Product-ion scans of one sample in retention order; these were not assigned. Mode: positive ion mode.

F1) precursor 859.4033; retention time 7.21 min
105.0316 69
123.0483 47
177.0896 86
201.1095 48
227.1230 44
423.1954 43
484.2258 65
537.2658 82
577.2941 44
683.3315 43
745.3318 92
855.4645 102
856.4671 56
859.4071 999

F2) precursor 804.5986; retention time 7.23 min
122.0641 38
184.0733 62
231.1440 38
329.3134 50
352.2564 38
365.1321 53
467.2919 38
696.2812 39
787.5825 54
788.5846 60
789.5770 38
801.4513 47
802.5297 54
804.6015 999

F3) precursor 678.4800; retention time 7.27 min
217.1147 27
337.1023 294
338.1010 81
365.1329 584
366.1372 130
367.1374 38
387.2348 24
453.3457 25
657.5033 24
658.5230 24
674.5248 62
675.3048 29
675.5342 56
678.4824 999

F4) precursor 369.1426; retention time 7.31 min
105.0323 194
106.0366 55
123.0428 106
177.0890 174
178.0941 56
239.0547 79
257.0705 62
275.0829 47
308.1263 35
345.1089 31
353.3038 26
361.0952 63
362.0977 25
369.1441 999

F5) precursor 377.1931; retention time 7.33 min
105.0329 328
111.0439 81
177.0894 904
178.0944 183
183.1004 86
201.1120 141
203.0745 92
204.0769 136
232.0738 165
250.0838 312
251.0445 262
251.0888 262
252.0449 88
377.1944 999

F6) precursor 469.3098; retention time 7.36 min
97.0648 52
142.1617 43
145.1020 48
219.0938 48
233.2011 48
313.2703 145
328.3330 45
331.1924 46
391.3376 61
401.2085 46
451.3440 70
453.3272 62
467.2433 62
469.3139 999

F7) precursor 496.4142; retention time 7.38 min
121.0974 110
133.0847 250
177.0891 371
221.1366 110
247.1666 140
279.2303 125
283.1758 378
329.3070 114
413.3194 206
414.3238 125
435.3114 129
479.3941 999
480.3996 320
496.4172 426

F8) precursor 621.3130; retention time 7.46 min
105.0327 157
123.0433 34
177.0902 102
210.1265 29
233.0760 203
234.0792 38
309.2737 78
377.1888 32
399.1727 45
417.1854 74
461.1768 29
481.1646 63
618.2915 81
621.3145 999

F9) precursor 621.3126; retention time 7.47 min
105.0326 94
106.0352 24
111.0424 29
129.0531 26
177.0894 72
233.0779 204
234.0832 31
411.1816 24
411.3505 22
417.1853 67
418.1910 49
618.3020 34
619.4434 24
621.3163 999

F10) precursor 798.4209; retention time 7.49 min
153.0687 26
233.0364 12
251.0454 999
252.0487 130
253.0511 18
269.0556 11
391.2020 461
392.2047 121
393.2052 25
409.2437 10
413.1824 265
414.1857 17

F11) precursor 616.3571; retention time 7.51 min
105.0327 367
109.0976 61
111.0425 103
123.0400 76
129.0524 63
177.0892 666
178.0928 74
201.1112 133
257.0696 76
377.1940 999
378.1979 285
405.2349 86
500.2418 95
599.3336 146

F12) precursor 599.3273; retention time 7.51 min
105.0317 347
111.0433 188
177.0901 811
183.1011 133
201.1113 218
273.1704 252
328.1903 103
377.1928 999
378.1983 384
401.2133 149
428.2388 100
477.2974 162
596.3870 244
597.3867 104

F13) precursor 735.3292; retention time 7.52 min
119.0485 127
137.0625 164
142.0855 130
192.1084 107
227.1235 104
337.1086 98
347.2522 380
349.1575 107
349.2502 98
556.4532 273
557.4568 98
574.4674 778
575.4678 391
735.3331 999

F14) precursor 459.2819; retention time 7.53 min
145.0947 118
145.1204 999
175.0128 411
263.0680 159
319.1293 927
320.1342 177
321.1386 112
386.2182 90
415.1874 118
440.3619 103
457.2562 215
457.2962 140
457.3476 152
459.2845 576

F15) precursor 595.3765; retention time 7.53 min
105.0331 76
111.0419 34
151.0368 29
177.0903 133
201.1106 32
277.1887 36
328.1800 34
377.1940 223
378.1913 34
401.2111 50
405.2340 30
469.2283 33
581.4694 31
595.3815 999

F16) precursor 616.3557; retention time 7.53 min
105.0333 263
111.0431 112
177.0899 391
178.0920 65
183.1016 49
201.1091 85
265.0818 74
377.1939 999
378.1964 345
405.2391 91
441.3179 47
540.4517 64
599.3342 221
600.3397 48

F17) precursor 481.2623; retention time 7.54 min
99.0798 41
138.0901 46
251.0474 54
269.1165 46
273.9290 44
280.0271 44
341.1114 148
391.1924 41
427.3589 52
443.3492 47
444.3763 68
466.3851 103
466.4415 39
481.2676 999

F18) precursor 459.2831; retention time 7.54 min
137.1270 69
145.1215 448
146.1251 102
175.0139 248
201.0255 120
263.0630 93
319.1287 999
320.1322 136
439.3555 74
456.3390 133
457.2531 136
457.2886 92
457.3211 126
459.2834 486

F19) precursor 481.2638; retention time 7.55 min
124.1133 34
135.1136 32
143.1090 33
185.1114 36
266.1469 33
309.2754 55
329.2954 33
341.1089 127
342.1148 41
448.3812 37
466.3856 96
479.3284 45
479.3591 36
481.2697 999

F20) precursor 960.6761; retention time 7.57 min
109.1013 58
133.0842 74
263.1325 54
309.2767 947
310.2831 194
331.2899 58
353.3057 82
389.3109 54
481.2617 64
735.3833 56
825.4869 54
944.6636 82
958.5660 84
960.6794 999

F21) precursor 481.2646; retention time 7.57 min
149.0949 50
163.0782 52
185.1295 52
205.0903 50
227.1473 54
309.2755 88
338.1573 50
341.1118 90
342.1143 122
385.3043 50
445.3490 54
473.8258 54
479.3218 60
481.2652 999

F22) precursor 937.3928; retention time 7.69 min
123.1191 636
159.1744 666
177.2003 969
193.2044 696
233.1813 666
276.3456 666
395.3288 696
469.4956 696
475.6508 666
485.0001 878
486.5035 666
798.2045 757
935.1486 999
935.3233 666

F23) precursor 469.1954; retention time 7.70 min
105.0979 387
111.1129 151
133.1689 252
177.2019 999
178.2064 185
257.2311 185
361.3260 286
379.3463 316
427.4700 558
428.4649 222
449.6644 471
450.6693 397
457.4556 168
466.7018 380

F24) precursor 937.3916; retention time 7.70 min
123.1216 699
143.1685 699
159.1945 799
165.1971 999
177.2018 766
228.2694 766
461.5006 799
469.9988 633
470.6587 633
497.7140 699
681.8926 699
764.9247 666
935.2688 799
935.8362 966

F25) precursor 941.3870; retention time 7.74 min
105.0652 398
177.1467 999
178.1519 330
291.1857 262
377.3100 262
378.3234 262
417.3167 745
418.3166 254
599.4630 296
619.4521 305
937.6957 406
938.7096 939
939.6921 296
939.8852 288

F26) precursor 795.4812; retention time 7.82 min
123.0810 66
127.1124 44
215.1198 47
231.0501 43
341.2659 53
430.2588 46
455.2148 69
465.1923 55
577.2949 80
710.4074 52
775.5123 58
776.4767 41
792.4581 43
795.4828 999

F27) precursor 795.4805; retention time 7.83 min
177.0880 52
201.1105 74
365.1415 39
377.1931 39
455.2203 61
455.3047 47
509.3097 45
523.2816 48
577.3016 43
669.3461 195
723.4246 42
791.5474 58
793.5555 139
795.4858 999

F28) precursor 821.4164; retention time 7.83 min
105.0337 116
111.0456 69
177.0894 114
223.0926 45
345.1262 58
399.1783 45
599.2809 137
600.2789 76
617.2962 159
618.3016 115
817.4112 52
818.3978 72
819.3878 64
821.4207 999

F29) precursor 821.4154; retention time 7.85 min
105.0348 64
111.0411 55
177.0900 147
201.1093 39
305.0699 46
411.3564 55
578.3031 53
599.2814 154
600.2848 75
617.2916 150
618.2925 91
817.4054 48
818.3934 155
821.4212 999

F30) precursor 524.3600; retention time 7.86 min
93.0744 64
95.0838 64
120.9969 59
177.0873 71
227.1222 73
311.1633 59
365.1378 61
480.4098 71
509.3785 68
521.2145 184
521.3406 75
522.2203 224
522.3889 80
524.3629 999

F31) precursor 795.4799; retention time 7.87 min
105.0332 94
111.0440 60
129.0526 54
177.0888 111
201.1078 50
215.1262 49
301.2032 50
455.2181 69
577.2989 226
578.3010 51
709.4117 51
793.4744 44
793.5641 313
795.4859 999

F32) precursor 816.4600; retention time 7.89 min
105.0329 185
123.0420 69
177.0896 468
377.1935 205
378.1967 89
577.2995 999
578.3038 348
579.3038 90
599.2806 126
605.3484 87
617.2963 90
799.4394 444
800.4437 175
816.4606 79

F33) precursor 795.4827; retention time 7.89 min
105.0333 30
111.0422 50
129.0530 43
177.0904 86
455.2171 29
523.2854 53
563.3533 36
577.3024 115
578.3021 37
669.3468 29
709.4021 44
792.5378 34
793.5626 68
795.4841 999

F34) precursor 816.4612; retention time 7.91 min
105.0325 246
111.0407 141
177.0890 461
201.1088 181
377.1933 288
378.1991 115
577.3013 999
578.3039 356
579.3054 120
599.2797 175
617.2908 309
799.4354 451
800.4462 188
816.4626 119

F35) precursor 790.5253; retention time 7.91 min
101.0586 304
111.0433 416
201.1094 320
341.2712 296
365.1380 296
378.2999 328
429.2463 416
449.3250 647
450.3292 296
629.3570 663
755.4864 448
773.5037 687
774.5103 368
790.5208 999

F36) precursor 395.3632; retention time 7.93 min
95.0841 89
105.0337 136
133.1015 95
159.1144 311
161.1277 152
173.1250 120
175.1459 89
177.0890 165
197.1340 95
213.1630 124
283.2365 120
287.2693 197
375.3139 143
395.3638 999

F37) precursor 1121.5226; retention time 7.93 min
177.0885 257
178.0925 93
377.1958 175
545.2563 115
577.2946 99
599.2766 99
600.2857 104
745.3273 150
746.3525 112
799.4016 118
800.3851 88
1000.4818 112
1117.5654 101
1121.5297 999

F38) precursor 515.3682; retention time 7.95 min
105.0325 356
177.0892 999
179.0983 147
213.1076 230
221.1614 115
313.2709 234
377.1958 223
378.1907 155
395.3293 119
396.3374 133
437.3357 180
481.3513 126
513.3495 194
515.3726 352

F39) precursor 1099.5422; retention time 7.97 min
105.0319 105
111.0430 52
177.0900 999
178.0931 91
183.1002 62
201.1104 67
255.1577 53
377.1950 429
378.1971 110
577.2983 244
578.3033 79
777.4041 175
778.4095 73
905.4527 40

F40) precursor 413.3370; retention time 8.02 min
121.1000 120
135.1153 321
163.1432 108
177.0904 92
191.1788 96
275.2722 743
276.2704 176
377.1985 96
385.3434 173
386.3587 160
393.3490 111
396.4210 102
411.3578 999
413.3398 542

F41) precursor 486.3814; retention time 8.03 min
105.0334 44
123.1163 32
141.1118 30
215.1284 32
313.2756 55
328.3196 44
427.3585 68
453.3506 66
466.3951 46
467.3583 37
467.4592 34
484.4614 29
484.8799 35
486.3821 999

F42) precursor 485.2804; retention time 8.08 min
141.1122 37
151.1191 40
167.1009 45
173.1554 42
175.1348 40
177.1057 60
211.1305 40
214.1456 40
239.2360 63
272.1254 37
466.3772 51
471.3406 49
483.3651 63
485.2861 999

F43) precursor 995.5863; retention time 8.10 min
101.0599 61
125.0964 56
149.0949 45
175.1479 45
273.1594 50
327.3104 47
473.2685 45
509.3000 48
577.2897 50
849.5020 47
869.4604 53
992.6400 78
993.5837 51
995.5940 999

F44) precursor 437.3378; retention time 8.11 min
121.0646 29
137.1293 22
167.0887 20
171.1167 51
199.1449 29
207.1440 23
213.1261 32
221.1260 24
283.2033 23
391.3417 22
419.4388 23
421.3412 24
435.3208 38
437.3403 999

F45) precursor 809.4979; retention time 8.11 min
101.0606 48
111.0431 63
129.0543 45
177.0954 43
283.2604 57
377.1988 57
469.3227 51
509.3187 53
538.3138 44
683.3576 59
788.5147 56
789.5319 57
807.5491 45
809.5006 999

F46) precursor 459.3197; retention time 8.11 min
105.0309 149
123.0766 92
145.0875 89
177.0881 181
200.1239 92
207.2142 85
299.1640 89
317.1519 89
319.2674 117
415.3527 135
421.3647 110
425.3373 103
457.2935 96
459.3205 999

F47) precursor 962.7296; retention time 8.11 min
115.1098 103
173.1560 98
173.2036 66
231.1933 83
405.3125 73
478.3547 83
501.3984 66
505.3616 103
521.3867 90
697.8928 66
801.4177 76
945.7114 88
958.6306 88
962.7336 999

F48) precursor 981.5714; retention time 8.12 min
202.1126 120
283.2668 102
341.2657 111
342.2693 159
437.3512 108
441.2117 120
495.2542 144
496.2656 96
505.3518 156
563.3484 132
709.4053 165
841.4134 129
978.6395 132
981.5753 999

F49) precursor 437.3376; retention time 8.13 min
95.0817 286
107.0769 165
119.0862 299
133.1012 165
149.0955 299
173.1311 235
177.0923 165
195.1190 197
197.1311 185
201.1624 229
419.3863 216
421.3392 274
435.2189 172
437.3408 999

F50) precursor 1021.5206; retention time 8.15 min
177.0907 164
201.1098 69
255.1542 77
423.1953 88
727.3420 60
799.3875 420
800.3887 204
801.3798 133
817.3997 227
818.3997 107
881.3668 95
1000.5381 67
1018.5010 101
1021.5278 999

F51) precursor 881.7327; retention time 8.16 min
111.0493 73
135.1157 83
139.1128 73
161.1012 64
215.1774 71
231.2025 64
235.1684 64
287.2414 80
441.3697 999
442.3747 288
507.3555 83
509.3694 83
879.5457 68
879.5940 102

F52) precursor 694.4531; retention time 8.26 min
107.0852 40
108.0849 38
125.0948 32
171.1030 41
337.1131 50
401.2138 34
418.2463 35
505.3532 42
691.4369 50
691.5033 64
692.4395 32
692.4816 51
692.6238 44
694.4557 999

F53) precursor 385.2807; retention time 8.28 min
101.0585 38
105.0302 38
115.1063 42
127.0749 74
128.0791 62
171.1035 44
211.0841 40
245.1259 135
269.1194 44
328.2749 40
354.2328 42
367.3545 42
383.1956 44
385.2833 999

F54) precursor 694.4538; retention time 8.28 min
125.0967 142
128.1141 119
177.0897 150
227.1251 100
244.1718 111
337.1016 115
377.2050 100
395.2487 100
509.3847 142
655.4814 123
680.4962 127
691.4286 104
691.5007 146
694.4556 999

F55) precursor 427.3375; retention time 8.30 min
109.1001 305
125.0587 710
143.0693 535
151.1459 305
203.1782 329
205.1928 452
217.1908 428
267.2672 813
329.2827 476
385.2823 729
386.2846 622
407.3618 333
425.3386 317
425.3755 999

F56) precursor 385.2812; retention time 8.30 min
127.0737 145
133.0989 69
163.0172 57
163.1543 78
178.9997 60
213.0674 57
221.2233 60
239.2264 63
366.3272 66
367.3249 63
368.4002 109
383.1956 63
383.3306 72
385.2813 999

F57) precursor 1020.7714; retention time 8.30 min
122.0596 49
173.1530 51
177.0863 89
189.1081 55
197.0139 47
201.1149 71
201.1600 53
231.1933 122
347.2797 65
799.3755 89
800.4199 83
1017.5080 126
1018.5058 89
1020.7729 999

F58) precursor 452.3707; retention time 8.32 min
95.0849 119
96.0437 57
115.0573 57
175.0136 74
241.2571 57
257.2348 57
397.3401 94
415.3570 213
416.3564 154
434.3617 999
435.3692 271
436.3660 74
449.3244 98
452.3722 642

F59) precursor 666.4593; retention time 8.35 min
105.0328 314
106.0377 128
111.0421 174
177.0902 999
178.0937 184
228.2032 110
341.2660 445
342.2704 233
343.2705 146
377.1970 447
378.1982 307
541.3691 179
542.3737 120
666.4628 307

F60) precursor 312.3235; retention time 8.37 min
105.0338 55
125.1364 32
149.0586 153
153.1298 27
155.0993 27
175.1504 35
177.1664 25
187.1475 40
206.1964 25
275.2034 31
277.1795 35
278.1933 28
296.2206 27
312.3235 999

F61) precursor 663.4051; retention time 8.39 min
101.0566 145
105.0322 221
129.0545 145
177.0880 999
178.0918 191
273.1715 114
309.2824 126
323.1547 122
341.2678 576
342.2747 191
377.1968 938
541.3704 267
661.4294 164
661.4830 153

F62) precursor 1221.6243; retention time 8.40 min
177.0900 119
499.2714 101
745.3443 104
999.4846 280
1000.4962 227
1001.4826 152
1017.5016 125
1081.4823 206
1199.6603 113
1200.6599 75
1217.6511 83
1218.6195 92
1219.6097 83
1221.6298 999

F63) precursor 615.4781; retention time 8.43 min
217.1422 296
262.2515 250
310.2797 197
340.2785 226
359.2395 540
360.2430 372
455.3678 593
456.3747 354
577.3229 203
578.5123 395
596.5208 999
597.4680 581
597.5292 325
613.4397 221

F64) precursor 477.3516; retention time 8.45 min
95.0817 30
107.0859 28
147.1132 30
149.0244 28
171.0958 33
245.1328 33
289.2948 30
301.2549 34
337.1524 57
435.3527 37
459.3490 30
471.3403 33
474.3487 96
477.3540 999

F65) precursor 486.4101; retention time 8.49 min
99.0443 217
105.0676 142
107.0881 153
109.1034 174
133.1014 174
135.1160 135
175.1108 160
193.1213 242
195.1383 146
211.1322 999
212.1356 366
213.1465 338
233.1124 576
451.3842 238

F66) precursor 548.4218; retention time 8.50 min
115.1100 260
117.0908 276
173.1526 324
269.7213 161
272.1951 154
277.2150 206
293.1701 164
295.2229 321
533.4523 177
539.9114 443
540.4152 350
540.9215 382
542.3848 228
548.4242 999

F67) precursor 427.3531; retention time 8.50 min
106.0761 93
121.0624 89
155.1131 93
169.0952 93
171.0622 93
175.0136 281
191.1837 96
192.1857 96
297.2484 93
323.2730 150
331.2611 89
411.3773 177
425.3143 120
427.3551 999

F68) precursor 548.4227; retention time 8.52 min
115.1100 199
173.1512 428
277.2144 282
295.2230 593
298.7433 158
301.2170 319
356.7873 158
533.4559 210
539.9111 481
540.4166 740
540.9163 173
542.3929 327
542.8926 161
548.4249 999

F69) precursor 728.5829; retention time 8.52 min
209.1136 77
227.1280 149
228.1262 100
265.1705 91
309.2763 86
337.1004 229
453.2472 166
710.4949 77
711.5576 126
712.5594 93
725.5884 75
726.4561 82
726.5189 103
728.5840 999

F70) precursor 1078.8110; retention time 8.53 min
107.0838 76
115.1075 73
157.1040 73
173.1511 98
249.2119 89
255.2236 128
261.0974 70
355.1729 79
395.2055 70
523.8181 73
533.3806 73
1061.7823 76
1076.4967 73
1078.8182 999

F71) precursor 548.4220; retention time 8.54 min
115.1085 135
173.1544 179
214.1519 154
231.1962 117
248.1240 121
289.2372 117
327.7540 168
337.1012 113
539.9098 999
540.4092 446
540.9162 154
542.3961 223
543.3861 157
548.4263 875

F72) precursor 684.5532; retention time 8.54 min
109.0970 106
121.0994 89
175.1399 118
181.1200 103
337.2743 115
351.2461 152
401.2293 118
631.4864 198
632.5672 109
667.5318 253
668.5340 112
681.5504 146
682.5768 100
684.5620 999

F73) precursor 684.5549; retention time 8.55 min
95.0818 400
107.0892 473
133.0794 421
265.1630 410
277.2169 421
295.2218 400
367.1389 410
383.2042 505
401.2206 431
415.2457 421
667.5312 999
668.5298 726
681.5617 578
682.5639 431

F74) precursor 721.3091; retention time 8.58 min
105.0308 77
123.0400 64
164.0750 50
169.0864 51
177.0877 108
283.2615 127
345.1230 61
381.1091 62
383.1998 61
695.5470 57
717.4986 92
718.5132 66
719.5182 68
721.3163 999

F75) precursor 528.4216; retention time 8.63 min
167.1051 205
168.1036 127
191.1112 183
209.1149 720
210.1173 231
227.1266 197
228.1290 132
493.3903 999
494.3868 520
495.3997 152
511.3969 625
512.3983 273
513.3986 146
528.4188 234

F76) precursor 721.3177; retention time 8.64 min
100.1115 86
105.0327 70
106.0383 97
137.1316 75
177.0888 112
278.1702 66
283.2608 70
356.1852 59
577.3008 59
717.4919 75
718.4459 66
719.4948 81
719.5823 103
721.3169 999

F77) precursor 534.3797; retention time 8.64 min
105.0340 377
163.0771 222
177.0955 192
207.0977 177
223.1290 163
233.1796 163
239.1712 192
262.1851 207
264.2591 281
280.2665 237
485.4030 177
520.5008 259
532.3711 215
534.3814 999

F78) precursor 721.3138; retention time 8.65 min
105.0328 78
141.1086 40
177.0883 62
178.0948 114
283.2613 120
325.2060 69
378.1905 41
483.3661 53
702.5145 48
718.3812 45
718.4675 50
718.5309 40
719.4614 53
721.3203 999

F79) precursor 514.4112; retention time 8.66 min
105.0330 142
121.1017 116
123.0413 107
163.0757 119
177.0894 999
178.0921 210
193.1169 133
209.1172 107
210.1240 89
227.1395 77
377.1948 255
378.1931 101
475.2917 113
514.4150 308

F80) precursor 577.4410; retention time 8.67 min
117.0909 593
141.1133 385
173.1518 999
175.1336 385
227.2020 916
231.1974 385
264.2733 364
270.2198 458
337.3069 375
347.2700 375
568.9305 978
569.4391 510
571.4095 833
575.4603 541

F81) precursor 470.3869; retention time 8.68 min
97.0636 428
129.0655 428
175.0111 999
177.1135 428
205.1130 469
212.1339 408
258.2435 530
282.2369 408
413.3755 408
437.3560 510
450.4273 408
452.3661 408
452.4550 408
453.3985 510

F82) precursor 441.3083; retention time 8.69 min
130.0862 55
157.0018 55
169.0862 57
175.0138 999
175.0426 64
176.0169 122
193.0277 80
205.1927 62
239.1491 78
267.2376 62
313.3023 57
315.1631 71
422.3507 71
439.3451 78

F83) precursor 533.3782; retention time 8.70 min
109.1012 25
150.0967 25
151.0994 26
173.0910 31
177.0871 32
210.1163 26
219.0670 24
370.3413 26
478.3761 27
478.4066 32
495.3995 31
501.3664 39
531.3751 200
533.3801 999

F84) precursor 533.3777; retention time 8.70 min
141.1161 22
153.0891 22
193.1121 22
210.1263 29
225.1679 23
251.0659 25
273.1408 22
280.2610 22
392.8888 22
456.3670 23
495.3950 57
517.4489 23
531.3779 177
533.3787 999

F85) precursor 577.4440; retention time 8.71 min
115.1112 137
173.1520 273
231.1946 76
232.1993 94
272.2023 69
560.5070 76
568.9327 501
569.4304 297
569.9408 126
571.4112 158
571.9077 126
572.9144 70
575.4292 120
577.4466 999

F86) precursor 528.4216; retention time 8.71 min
107.0858 116
167.1065 161
177.0858 89
209.1169 220
210.1178 137
313.2726 131
447.3021 80
459.3832 83
493.3855 999
494.3913 446
495.3985 170
511.3965 161
512.4026 98
525.4052 113

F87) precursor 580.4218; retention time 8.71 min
115.1106 217
173.1506 417
231.1916 201
233.1738 157
243.1726 159
568.9319 417
569.4327 227
569.9335 157
571.4079 180
572.4110 170
577.4415 540
577.9471 702
578.4462 316
580.4243 999

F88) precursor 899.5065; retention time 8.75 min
177.0873 373
283.2599 283
355.2860 121
377.1944 118
378.1955 124
477.2509 128
523.3160 114
577.3043 124
896.6408 128
896.7355 149
897.5502 235
897.6690 135
897.7408 114
899.5143 999

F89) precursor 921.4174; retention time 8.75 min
177.0896 145
247.9321 135
299.9262 132
319.9315 172
321.9254 256
341.9336 132
342.9173 121
433.9388 178
565.9642 260
677.9720 526
678.9740 154
789.9857 390
790.9982 170
921.4249 999

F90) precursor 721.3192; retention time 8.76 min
105.0318 99
111.0390 33
141.1110 31
177.0892 111
178.0970 44
283.2607 95
284.2629 47
377.1978 31
380.2505 37
578.2989 38
718.3698 34
718.4880 36
719.5097 76
721.3198 999

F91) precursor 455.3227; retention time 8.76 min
115.1128 70
116.0768 72
119.0799 64
175.0136 999
181.1142 91
183.1439 62
193.0235 177
199.1326 110
301.1631 83
303.1905 62
307.1847 64
329.2421 110
379.3099 67
437.3573 99

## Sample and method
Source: Homo sapiens
MS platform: maXis
Material: skin swab
Study: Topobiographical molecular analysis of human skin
